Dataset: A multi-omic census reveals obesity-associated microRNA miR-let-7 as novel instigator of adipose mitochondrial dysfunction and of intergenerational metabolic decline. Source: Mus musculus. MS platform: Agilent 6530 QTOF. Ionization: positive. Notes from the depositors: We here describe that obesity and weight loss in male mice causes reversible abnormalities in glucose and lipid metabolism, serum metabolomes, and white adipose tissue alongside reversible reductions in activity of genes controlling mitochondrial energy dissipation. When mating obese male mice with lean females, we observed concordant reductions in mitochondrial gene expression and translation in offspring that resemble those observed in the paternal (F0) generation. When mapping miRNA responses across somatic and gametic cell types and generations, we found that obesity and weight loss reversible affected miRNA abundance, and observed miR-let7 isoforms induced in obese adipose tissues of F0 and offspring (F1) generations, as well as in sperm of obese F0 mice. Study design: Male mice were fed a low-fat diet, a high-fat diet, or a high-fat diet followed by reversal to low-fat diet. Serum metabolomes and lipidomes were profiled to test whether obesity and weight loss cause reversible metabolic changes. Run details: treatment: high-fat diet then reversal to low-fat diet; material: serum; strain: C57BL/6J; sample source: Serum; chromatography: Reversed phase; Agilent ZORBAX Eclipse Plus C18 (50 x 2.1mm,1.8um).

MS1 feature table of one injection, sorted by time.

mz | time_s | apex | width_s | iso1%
172.959 | 70 | 1.2e3 | 7 | -
505.997 | 70 | 1.2e3 | 6 | -
548.035 | 70 | 1.1e3 | 3 | -
261.110 | 70 | 7.6e2 | 4 | -
342.905 | 70 | 7.4e2 | 3 | -
476.936 | 70 | 6.9e2 | 2 | -
101.061 | 70 | 2.7e3 | 2 | -
194.967 | 70 | 2.6e3 | 3 | -
365.074 | 70 | 2.2e3 | 3 | -
216.949 | 70 | 1.5e3 | 3 | -
177.039 | 70 | 1.1e3 | 3 | -
148.960 | 70 | 9.4e2 | 2 | -
260.933 | 71 | 1.1e3 | 4 | -
216.112 | 71 | 9.9e2 | 3 | -
316.895 | 71 | 8.6e2 | 3 | -
147.109 | 71 | 4.0e3 | 13 | -
221.009 | 71 | 1.4e3 | 5 | -
189.124 | 71 | 4.2e3 | 3 | -
186.087 | 71 | 4.2e3 | 4 | -
241.078 | 71 | 1.9e3 | 4 | -
211.106 | 71 | 1.8e3 | 2 | -
193.096 | 71 | 1.6e3 | 3 | -
383.116 | 72 | 4.1e3 | 4 | 20
170.040 | 72 | 1.9e3 | 2 | -
318.054 | 72 | 1.0e3 | 2 | -
246.104 | 72 | 7.3e2 | 4 | -
314.085 | 72 | 1.0e3 | 3 | -
55.055 | 72 | 1.9e3 | 3 | -
187.049 | 72 | 1.2e3 | 2 | -
227.075 | 72 | 8.5e2 | 2 | -
220.012 | 73 | 2.0e3 | 3 | -
277.967 | 73 | 8.7e2 | 3 | -
178.123 | 73 | 8.7e2 | 4 | -
196.865 | 73 | 7.8e2 | 9 | -
400.072 | 73 | 1.0e3 | 2 | -
222.881 | 73 | 8.3e2 | 7 | -
146.095 | 73 | 3.4e3 | 1 | -
251.161 | 73 | 1.8e3 | 2 | -
136.055 | 73 | 1.4e3 | 8 | -
243.099 | 73 | 8.5e2 | 3 | -
146.165 | 73 | 7.5e2 | 2 | -
249.153 | 74 | 2.0e3 | 8 | -
209.090 | 74 | 1.2e3 | 3 | -
84.082 | 74 | 7.1e2 | 3 | -
170.041 | 74 | 1.9e3 | 3 | -
336.126 | 74 | 1.2e3 | 5 | -
349.066 | 74 | 9.1e2 | 3 | -
289.041 | 74 | 8.4e2 | 6 | -
357.212 | 74 | 1.5e3 | 6 | -
245.078 | 74 | 1.3e3 | 3 | -
146.113 | 75 | 1.7e3 | 3 | -
212.974 | 75 | 1.5e3 | 2 | -
226.080 | 75 | 1.2e3 | 2 | -
88.076 | 75 | 8.4e2 | 6 | -
250.143 | 75 | 7.8e2 | 2 | -
289.137 | 75 | 2.4e3 | 3 | -
943.991 | 75 | 1.9e3 | 91 | -
154.057 | 75 | 1.6e3 | 2 | -
171.017 | 75 | 1.6e3 | 3 | -
214.024 | 75 | 1.2e3 | 3 | -
463.092 | 75 | 1.2e3 | 3 | -
106.170 | 75 | 8.1e2 | 6 | -
206.100 | 75 | 7.5e2 | 3 | -
248.949 | 75 | 7.4e2 | 3 | -
172.040 | 75 | 2.7e3 | 3 | -
107.089 | 75 | 1.1e3 | 6 | -
310.950 | 75 | 9.2e2 | 3 | -
441.112 | 76 | 2.3e3 | 3 | 18
206.964 | 76 | 1.3e3 | 1 | -
198.862 | 76 | 8.1e2 | 8 | -
402.954 | 76 | 7.3e2 | 5 | -
177.024 | 76 | 2.6e3 | 3 | -
324.103 | 76 | 2.2e3 | 3 | 25
269.076 | 76 | 9.0e2 | 3 | -
81.521 | 76 | 7.0e2 | 3 | -
90.055 | 76 | 2.6e3 | 5 | -
148.083 | 76 | 1.3e3 | 3 | -
367.158 | 76 | 1.3e3 | 2 | -
477.167 | 76 | 1.0e3 | 2 | -
269.073 | 76 | 1.0e3 | 5 | -
341.157 | 77 | 3.1e3 | 3 | 21
345.177 | 77 | 2.5e3 | 3 | -
359.168 | 77 | 1.6e3 | 3 | -
266.059 | 77 | 1.5e3 | 3 | -
178.119 | 77 | 1.2e3 | 6 | -
333.177 | 77 | 1.1e3 | 3 | -
318.095 | 77 | 9.5e2 | 3 | -
178.085 | 77 | 2.8e3 | 2 | -
169.060 | 77 | 2.7e3 | 2 | -
189.087 | 77 | 2.3e3 | 5 | -
86.098 | 77 | 1.9e3 | 2 | -
167.012 | 77 | 8.7e2 | 3 | -
194.116 | 77 | 8.6e2 | 7 | -
126.047 | 77 | 8.3e2 | 2 | -
135.004 | 77 | 8.3e2 | 4 | -
189.159 | 77 | 7.3e2 | 3 | -
224.128 | 78 | 1.2e3 | 7 | -
314.125 | 78 | 1.2e3 | 2 | -
151.052 | 78 | 1.1e3 | 2 | -
130.008 | 78 | 8.6e2 | 6 | -
162.014 | 79 | 3.6e3 | 3 | -
100.076 | 79 | 2.4e3 | 9 | -
204.055 | 79 | 1.5e3 | 3 | -
174.956 | 79 | 8.1e2 | 5 | -
76.040 | 79 | 4.2e3 | 3 | -
140.032 | 79 | 2.7e3 | 3 | -
158.003 | 79 | 2.5e3 | 7 | -
173.042 | 79 | 1.2e3 | 2 | -
130.524 | 79 | 1.0e3 | 2 | -
177.985 | 79 | 7.3e2 | 2 | -
165.012 | 79 | 2.4e3 | 3 | -
158.965 | 79 | 1.5e3 | 3 | -
141.959 | 80 | 3.5e3 | 10 | -
248.977 | 80 | 3.6e3 | 3 | -
408.242 | 80 | 2.5e3 | 1 | -
316.001 | 80 | 2.5e3 | 2 | -
113.035 | 80 | 2.3e3 | 2 | -
259.005 | 80 | 1.7e3 | 2 | -
593.017 | 80 | 1.3e3 | 3 | -
294.017 | 80 | 2.8e3 | 2 | -
220.118 | 80 | 1.5e3 | 3 | -
299.960 | 80 | 1.4e3 | 3 | -
541.080 | 80 | 1.3e3 | 2 | -
459.064 | 80 | 1.0e3 | 2 | -
144.100 | 81 | 3.7e3 | 3 | -
359.046 | 81 | 3.4e3 | 2 | -
549.055 | 81 | 3.2e3 | 2 | 28
337.065 | 81 | 3.0e3 | 1 | -
390.983 | 81 | 3.0e3 | 2 | -
375.014 | 81 | 1.8e3 | 3 | -
286.141 | 81 | 1.7e3 | 2 | -
267.025 | 81 | 1.5e3 | 2 | -
761.044 | 81 | 1.2e3 | 2 | -
141.041 | 81 | 1.1e3 | 1 | -
379.032 | 81 | 1.0e3 | 2 | -
559.015 | 81 | 9.3e2 | 2 | -
580.993 | 81 | 9.2e2 | 2 | -
206.982 | 81 | 7.8e2 | 1 | -
176.054 | 81 | 2.3e3 | 3 | -
894.363 | 81 | 2.3e3 | 2 | 49
397.032 | 81 | 2.1e3 | 2 | -
269.019 | 81 | 1.3e3 | 2 | -
268.960 | 81 | 1.3e3 | 3 | -
351.995 | 81 | 1.2e3 | 2 | -
333.140 | 81 | 1.2e3 | 2 | -
177.088 | 81 | 1.0e3 | 2 | -
247.131 | 81 | 7.7e2 | 2 | -
232.062 | 81 | 7.6e2 | 3 | -
275.027 | 81 | 3.3e3 | 2 | -
157.011 | 81 | 3.0e3 | 2 | -
190.118 | 81 | 2.3e3 | 3 | -
126.023 | 81 | 2.1e3 | 2 | -
500.980 | 81 | 9.7e2 | 3 | -
387.047 | 81 | 7.7e2 | 2 | -
264.952 | 81 | 6.9e2 | 3 | -
303.031 | 82 | 4.0e3 | 2 | -
263.075 | 82 | 1.1e3 | 12 | -
202.031 | 82 | 8.8e2 | 3 | -
419.314 | 82 | 7.0e2 | 5 | -
578.118 | 82 | 3.6e3 | 2 | 32
160.059 | 82 | 3.5e3 | 2 | -
270.961 | 82 | 1.9e3 | 3 | -
150.977 | 82 | 1.8e3 | 2 | -
373.057 | 82 | 1.1e3 | 1 | -
166.076 | 82 | 1.1e3 | 3 | -
610.047 | 82 | 8.3e2 | 3 | -
404.176 | 82 | 2.5e3 | 3 | 26
427.092 | 82 | 1.4e3 | 6 | -
600.098 | 82 | 1.3e3 | 2 | -
246.054 | 82 | 7.4e2 | 3 | -
143.118 | 83 | 1.7e3 | 3 | -
318.080 | 83 | 1.5e3 | 2 | -
186.075 | 83 | 1.2e3 | 4 | -
158.115 | 83 | 1.1e3 | 2 | -
349.060 | 83 | 9.1e2 | 2 | -
273.084 | 83 | 4.3e3 | 2 | -
181.009 | 83 | 3.9e3 | 2 | -
233.984 | 83 | 3.0e3 | 2 | -
160.132 | 83 | 2.7e3 | 7 | -
339.093 | 83 | 8.9e2 | 2 | -
364.066 | 83 | 8.9e2 | 2 | -
172.041 | 83 | 3.4e3 | 2 | -
63.045 | 83 | 2.8e3 | 3 | -
126.021 | 83 | 2.4e3 | 7 | -
61.011 | 83 | 2.2e3 | 2 | -
110.033 | 83 | 1.9e3 | 2 | -
140.068 | 83 | 1.6e3 | 2 | -
119.035 | 83 | 1.6e3 | 2 | -
81.521 | 83 | 1.1e3 | 3 | -
45.035 | 83 | 7.7e2 | 6 | -
98.985 | 84 | 2.5e3 | 7 | -
320.093 | 84 | 2.2e3 | 2 | -
156.072 | 84 | 2.0e3 | 3 | -
311.128 | 84 | 7.7e2 | 2 | -
185.986 | 84 | 7.3e2 | 2 | -
172.957 | 84 | 2.4e3 | 9 | -
397.055 | 84 | 1.5e3 | 2 | -
472.988 | 84 | 1.5e3 | 1 | -
258.981 | 84 | 1.4e3 | 1 | -
356.948 | 84 | 1.2e3 | 4 | -
131.036 | 84 | 1.7e3 | 2 | -
405.026 | 84 | 1.6e3 | 3 | -
74.061 | 84 | 1.5e3 | 2 | -
42.035 | 84 | 8.5e2 | 5 | -
352.055 | 84 | 7.6e2 | 2 | -
351.056 | 85 | 3.1e3 | 3 | -
111.008 | 85 | 2.4e3 | 3 | -
120.067 | 85 | 1.6e3 | 8 | -
645.019 | 85 | 1.5e3 | 3 | -
680.989 | 85 | 1.2e3 | 3 | -
376.087 | 85 | 1.2e3 | 2 | -
570.960 | 85 | 1.1e3 | 4 | -
901.002 | 85 | 1.1e3 | 3 | -
894.990 | 85 | 8.1e2 | 3 | -
520.976 | 85 | 8.0e2 | 1 | -
68.997 | 85 | 7.7e2 | 6 | -
280.139 | 85 | 4.3e3 | 3 | 15
212.010 | 85 | 3.3e3 | 2 | 14
460.962 | 85 | 3.3e3 | 3 | -
674.971 | 85 | 2.0e3 | 3 | -
431.008 | 85 | 1.9e3 | 2 | -
623.027 | 85 | 1.5e3 | 3 | -
879.022 | 85 | 1.4e3 | 3 | -
548.976 | 85 | 1.4e3 | 3 | -
43.019 | 85 | 1.1e3 | 3 | -
187.105 | 85 | 1.1e3 | 3 | -
652.988 | 85 | 1.1e3 | 3 | -
452.003 | 85 | 1.0e3 | 3 | -
112.050 | 85 | 9.3e2 | 5 | -
459.965 | 85 | 8.3e2 | 2 | -
393.982 | 85 | 7.1e2 | 3 | -
665.014 | 85 | 3.4e3 | 4 | 28
491.087 | 85 | 2.1e3 | 2 | -
637.016 | 85 | 1.8e3 | 3 | -
176.104 | 85 | 1.8e3 | 4 | -
888.974 | 85 | 1.1e3 | 2 | -
276.105 | 85 | 8.6e2 | 2 | -
275.100 | 85 | 7.3e2 | 2 | -
423.008 | 86 | 3.0e3 | 3 | -
444.996 | 86 | 2.5e3 | 3 | -
158.155 | 86 | 1.6e3 | 3 | -
415.967 | 86 | 8.9e2 | 3 | -
673.966 | 86 | 7.8e2 | 2 | -
686.999 | 86 | 7.5e2 | 3 | -
419.318 | 86 | 6.9e2 | 4 | -
427.013 | 86 | 1.9e3 | 4 | -
924.015 | 86 | 1.8e3 | 62 | -
574.293 | 86 | 1.5e3 | 2 | -
659.001 | 86 | 1.2e3 | 3 | -
263.000 | 86 | 1.1e3 | 4 | -
328.986 | 86 | 1.0e3 | 3 | -
528.092 | 86 | 8.2e2 | 3 | -
462.957 | 86 | 6.9e2 | 3 | -
307.024 | 86 | 4.2e3 | 4 | -
252.972 | 86 | 4.0e3 | 4 | -
136.508 | 86 | 1.3e3 | 5 | -
194.117 | 86 | 9.7e2 | 10 | -
603.067 | 86 | 9.6e2 | 3 | -
178.121 | 86 | 9.0e2 | 2 | -
357.211 | 86 | 8.4e2 | 6 | -
238.129 | 86 | 7.8e2 | 2 | -
335.978 | 86 | 7.4e2 | 2 | -
126.053 | 87 | 2.4e3 | 3 | -
206.028 | 87 | 1.0e3 | 3 | -
185.043 | 87 | 9.8e2 | 4 | -
242.981 | 87 | 8.4e2 | 5 | -
170.080 | 87 | 4.2e3 | 1 | -
148.095 | 87 | 3.7e3 | 2 | -
341.175 | 87 | 2.4e3 | 2 | -
156.074 | 87 | 2.2e3 | 9 | -
198.036 | 87 | 2.2e3 | 3 | -
272.008 | 87 | 1.6e3 | 4 | -
258.981 | 87 | 1.3e3 | 3 | -
335.169 | 87 | 1.0e3 | 3 | -
198.093 | 87 | 9.5e2 | 2 | -
158.041 | 87 | 7.9e2 | 2 | -
176.055 | 87 | 1.8e3 | 2 | -
186.072 | 87 | 1.3e3 | 4 | -
511.259 | 87 | 1.3e3 | 3 | 77
96.045 | 87 | 1.3e3 | 2 | -
185.985 | 88 | 8.4e2 | 5 | -
218.140 | 88 | 2.2e3 | 3 | 17
174.034 | 88 | 1.5e3 | 4 | -
265.025 | 88 | 7.5e2 | 3 | -
193.068 | 88 | 3.4e3 | 1 | 26
166.087 | 88 | 2.9e3 | 2 | -
679.102 | 88 | 1.6e3 | 4 | -
151.055 | 88 | 9.9e2 | 4 | -
415.077 | 88 | 9.7e2 | 2 | -
657.121 | 89 | 4.0e3 | 4 | -
202.176 | 89 | 1.5e3 | 2 | -
659.110 | 89 | 1.4e3 | 4 | -
749.076 | 89 | 7.4e2 | 3 | -
420.197 | 89 | 7.1e2 | 2 | -
711.122 | 89 | 1.1e3 | 4 | -
381.088 | 89 | 1.1e3 | 3 | -
88.076 | 89 | 9.9e2 | 3 | -
673.092 | 89 | 9.6e2 | 4 | -
355.074 | 89 | 3.2e3 | 3 | 13
177.033 | 89 | 2.1e3 | 3 | -
296.107 | 89 | 1.8e3 | 3 | -
538.122 | 89 | 1.3e3 | 3 | -
242.564 | 89 | 1.2e3 | 2 | -
102.014 | 89 | 7.1e2 | 3 | -
275.568 | 90 | 4.0e3 | 2 | -
319.064 | 90 | 2.8e3 | 2 | -
242.113 | 90 | 2.3e3 | 2 | -
298.572 | 90 | 1.8e3 | 3 | -
409.082 | 90 | 1.7e3 | 3 | -
538.128 | 90 | 1.5e3 | 3 | -
666.075 | 90 | 1.4e3 | 4 | -
139.048 | 90 | 1.3e3 | 2 | -
197.052 | 90 | 8.5e2 | 3 | -
733.107 | 90 | 7.0e2 | 3 | -
326.057 | 90 | 3.5e3 | 4 | 29
339.154 | 90 | 3.2e3 | 2 | 22
242.151 | 90 | 1.3e3 | 2 | -
625.139 | 90 | 1.3e3 | 2 | 62
179.049 | 90 | 1.1e3 | 4 | -
231.147 | 90 | 7.2e2 | 3 | -
335.043 | 90 | 1.0e3 | 4 | -
632.125 | 90 | 7.6e2 | 3 | -
233.113 | 91 | 2.9e3 | 2 | -
110.035 | 91 | 2.5e3 | 2 | -
689.060 | 91 | 1.3e3 | 3 | -
658.123 | 91 | 1.2e3 | 4 | -
765.046 | 91 | 8.7e2 | 3 | -
364.063 | 91 | 8.0e2 | 4 | -
735.093 | 91 | 7.7e2 | 4 | -
260.975 | 91 | 2.8e3 | 3 | -
281.073 | 91 | 2.1e3 | 2 | -
199.069 | 91 | 1.9e3 | 4 | -
348.989 | 91 | 1.8e3 | 3 | -
306.154 | 91 | 1.8e3 | 2 | -
303.058 | 91 | 1.5e3 | 2 | -
190.081 | 91 | 1.3e3 | 3 | -
375.998 | 91 | 8.4e2 | 3 | -
350.986 | 91 | 7.5e2 | 1 | -
319.069 | 91 | 3.5e3 | 2 | -
229.975 | 91 | 3.5e3 | 3 | -
240.098 | 91 | 1.9e3 | 3 | -
426.081 | 91 | 1.4e3 | 2 | -
313.013 | 91 | 1.3e3 | 1 | -
327.059 | 91 | 1.1e3 | 3 | -
197.005 | 91 | 9.8e2 | 2 | -
190.027 | 91 | 9.2e2 | 4 | -
111.532 | 91 | 9.0e2 | 2 | -
397.055 | 91 | 7.3e2 | 3 | -
475.076 | 91 | 6.9e2 | 1 | -
283.090 | 92 | 1.4e3 | 3 | -
297.040 | 92 | 8.5e2 | 2 | -
325.037 | 92 | 8.0e2 | 3 | -
271.998 | 92 | 7.9e2 | 2 | -
184.059 | 92 | 4.0e3 | 3 | -
214.002 | 92 | 9.5e2 | 4 | -
157.011 | 92 | 8.1e2 | 5 | -
192.069 | 92 | 1.6e3 | 2 | -
230.158 | 92 | 1.0e3 | 8 | -
215.136 | 92 | 8.0e2 | 3 | -
162.076 | 93 | 3.3e3 | 3 | -
133.513 | 93 | 1.5e3 | 3 | -
354.076 | 93 | 7.9e2 | 3 | -
159.025 | 93 | 2.2e3 | 5 | -
315.127 | 93 | 1.7e3 | 3 | -
236.998 | 93 | 1.5e3 | 6 | -
230.156 | 93 | 1.4e3 | 3 | -
120.067 | 93 | 1.1e3 | 9 | -
133.927 | 94 | 9.3e2 | 10 | -
161.003 | 94 | 8.3e2 | 8 | -
249.149 | 94 | 7.7e2 | 2 | -
131.930 | 94 | 1.8e3 | 10 | -
213.123 | 94 | 1.5e3 | 4 | -
224.129 | 94 | 1.4e3 | 5 | -
174.955 | 94 | 9.8e2 | 4 | -
227.008 | 94 | 7.9e2 | 2 | -
80.946 | 94 | 7.3e2 | 3 | -
419.314 | 94 | 6.9e2 | 4 | -
156.065 | 94 | 1.8e3 | 6 | -
202.029 | 94 | 1.3e3 | 9 | -
204.237 | 94 | 1.1e3 | 3 | -
164.091 | 94 | 7.2e2 | 8 | -
241.155 | 95 | 3.1e3 | 13 | -
174.033 | 95 | 2.3e3 | 8 | -
126.018 | 95 | 1.7e3 | 6 | -
142.952 | 95 | 9.4e2 | 5 | -
146.076 | 95 | 7.5e2 | 5 | -
206.048 | 95 | 1.6e3 | 4 | -
184.984 | 95 | 7.0e2 | 3 | -
775.211 | 95 | 3.0e3 | 3 | 35
144.063 | 95 | 1.6e3 | 18 | -
154.972 | 95 | 8.4e2 | 6 | -
797.197 | 95 | 8.3e2 | 3 | -
136.051 | 96 | 1.8e3 | 8 | -
224.124 | 96 | 1.5e3 | 2 | -
402.131 | 96 | 8.1e2 | 2 | -
331.168 | 96 | 3.7e3 | 2 | 42
208.153 | 96 | 2.8e3 | 3 | -
325.015 | 96 | 2.2e3 | 3 | -
661.325 | 96 | 1.6e3 | 3 | 29
334.972 | 96 | 1.5e3 | 3 | -
